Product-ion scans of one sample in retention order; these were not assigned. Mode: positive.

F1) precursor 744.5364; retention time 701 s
[744.5376, 100]
[742.5198, 15]
[688.4879, 8]
[687.4806, 9]
[685.5167, 7]
[684.5176, 13]
[632.4132, 14]
[575.3558, 8]
[572.3937, 13]
[489.3182, 5]
[309.1493, 5]
[308.1511, 17]
[269.1035, 20]
[262.1438, 13]
[252.0962, 5]
[251.0925, 37]
[233.0811, 10]
[205.0880, 9]

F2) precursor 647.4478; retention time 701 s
[647.4504, 100]
[645.4908, 5]
[587.4291, 5]
[535.3235, 12]
[476.3047, 4]
[475.3005, 13]
[474.2958, 4]
[423.2005, 5]
[405.1887, 3]
[363.1765, 11]
[337.1052, 5]
[335.1852, 4]
[251.0518, 3]
[213.0756, 5]
[211.0615, 20]
[207.1356, 4]
[193.0501, 6]
[165.0538, 7]

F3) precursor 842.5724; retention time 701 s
[842.5756, 100]
[785.5817, 3]
[784.5714, 4]
[783.5582, 6]
[782.5531, 11]
[730.4500, 4]
[670.4291, 6]
[587.3558, 3]
[365.1803, 3]
[364.1783, 7]
[346.1653, 33]
[328.1540, 4]
[319.1718, 3]
[318.1694, 8]
[300.1592, 7]
[282.1496, 3]
[273.1556, 3]
[254.1533, 5]

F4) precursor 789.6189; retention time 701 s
[789.6214, 100]
[788.0840, 6]
[787.5898, 5]
[787.5219, 7]
[786.5998, 5]
[785.5866, 6]
[649.5015, 7]
[502.2108, 5]
[196.0806, 5]
[184.0733, 6]

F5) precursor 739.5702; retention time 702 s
[737.5013, 24]
[684.5134, 69]
[683.4964, 24]
[682.4961, 21]
[632.4088, 49]
[630.4044, 67]
[575.4265, 62]
[572.3906, 97]
[570.3765, 25]
[460.2674, 32]
[309.1532, 25]
[308.1501, 100]
[290.1417, 46]
[269.1034, 26]
[262.1400, 39]
[251.0939, 21]
[244.1342, 26]
[187.0778, 21]

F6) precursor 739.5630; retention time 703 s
[739.5591, 100]
[737.5133, 44]
[736.5402, 28]
[684.5151, 57]
[683.4928, 38]
[682.5032, 27]
[632.4131, 56]
[630.4015, 34]
[576.4272, 34]
[575.4232, 61]
[572.3947, 71]
[570.3730, 35]
[550.4062, 38]
[308.1508, 56]
[306.1317, 36]
[290.1403, 46]
[269.0973, 26]
[251.0922, 42]

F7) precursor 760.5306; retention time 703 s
[760.5361, 100]
[759.0117, 16]
[758.5798, 35]
[757.5645, 49]
[756.5794, 15]
[741.0707, 15]
[606.4081, 18]
[519.2802, 18]
[504.1205, 18]
[423.2048, 14]
[365.1793, 17]
[364.1707, 19]
[283.2653, 18]
[265.1816, 17]
[265.1201, 16]
[189.1661, 16]
[184.0717, 24]
[163.1113, 17]

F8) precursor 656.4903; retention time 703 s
[656.4849, 64]
[601.4384, 13]
[549.3388, 91]
[545.3669, 16]
[544.3534, 43]
[468.3411, 18]
[467.3377, 31]
[437.2160, 46]
[433.2392, 12]
[432.2351, 14]
[377.1929, 17]
[264.1237, 12]
[226.0750, 15]
[225.0766, 100]
[207.0632, 24]
[197.0813, 30]
[179.0712, 34]
[151.0768, 13]

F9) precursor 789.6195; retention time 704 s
[789.6213, 100]
[787.4966, 2]
[785.5962, 1]
[661.4571, 3]
[605.4968, 3]
[333.2375, 2]
[311.2995, 1]
[309.2838, 1]
[184.0751, 4]
[150.1278, 1]

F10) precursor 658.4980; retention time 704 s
[658.5005, 65]
[656.4849, 51]
[601.4421, 24]
[550.3447, 16]
[549.3405, 90]
[546.3741, 12]
[544.3628, 12]
[489.3183, 20]
[467.3367, 16]
[437.2145, 32]
[432.2344, 11]
[419.2033, 12]
[377.1948, 22]
[225.0765, 100]
[207.0660, 22]
[197.0827, 16]
[179.0710, 23]
[161.0598, 16]

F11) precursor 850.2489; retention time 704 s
[850.2507, 29]
[847.5588, 24]
[446.1225, 20]
[445.1185, 40]
[373.1046, 22]
[372.1052, 25]
[371.1013, 92]
[359.0344, 24]
[357.0706, 41]
[356.0722, 26]
[355.0732, 100]
[341.0218, 33]
[299.0595, 40]
[297.0836, 25]
[285.0111, 28]
[281.0534, 21]
[223.0654, 22]
[167.0544, 20]

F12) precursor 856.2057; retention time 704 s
[856.2072, 100]
[853.5480, 7]
[448.1194, 7]
[447.1199, 9]
[446.1205, 7]
[431.0945, 7]
[374.1030, 6]
[371.1043, 15]
[361.0279, 6]
[360.0261, 8]
[357.0707, 14]
[356.0713, 12]
[355.0754, 16]
[344.0061, 5]
[299.0675, 7]
[225.0607, 6]
[223.0676, 10]
[217.1089, 9]

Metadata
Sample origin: Tunicata
Instrument: Bruker Maxis qTOF
Preparation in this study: Tunicate extracts analysed on a Bruker Maxis qTOF mass spectrometer.
Method: Bruker Maxis qTOF
Material: tunicate extract
Setting: South Africa marine collection
Study: South African Tunicate Collection
Repository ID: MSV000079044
